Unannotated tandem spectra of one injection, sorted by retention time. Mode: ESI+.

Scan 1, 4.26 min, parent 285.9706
259.054: 100%, 160.050: 61%, 244.037: 47%, 260.067: 25%, 141.068: 22%, 146.990: 20%, 107.086: 20%, 243.056: 20%
194.005: 19%, 183.053: 17%, 173.063: 17%, 217.039: 17%, 105.065: 16%, 271.131: 15%

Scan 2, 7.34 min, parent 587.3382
555.042: 100%, 261.041: 97%, 556.045: 54%, 129.063: 36%, 571.061: 32%, 232.122: 31%, 555.117: 30%, 513.089: 24%
365.189: 22%, 527.051: 22%, 529.050: 22%, 437.204: 21%, 555.985: 20%, 282.158: 19%

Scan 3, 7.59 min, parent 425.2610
157.107: 100%, 157.099: 97%, 109.094: 61%, 124.033: 55%, 159.111: 54%, 109.100: 50%, 157.115: 50%, 99.073: 47%
157.091: 47%, 99.079: 46%, 272.167: 43%, 124.026: 39%, 159.103: 39%, 124.041: 37%

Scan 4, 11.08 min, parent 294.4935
161.056: 100%, 224.237: 69%, 109.100: 63%, 135.076: 56%, 158.183: 56%, 95.100: 46%, 184.069: 44%, 95.106: 42%
111.046: 42%, 95.093: 41%, 105.072: 40%, 124.083: 37%, 129.916: 36%, 134.060: 35%

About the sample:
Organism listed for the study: Fungi
Mass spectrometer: micrOTOF
Preparation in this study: Crude extracts of fungal pure cultures analysed by UPLC-HR-ESI-MS/MS on a micrOTOF instrument.
Setting: root endosphere of plants, Europe
Material: crude extract of pure culture
Method: UPLC-HR-ESI-MS/MS micrOTOF
Study: Metabolomics-based chemotaxonomy of root endophytic fungi - UPLC-HR-ESI-MS/MS dataset
Tags: Endophytes, Fungi
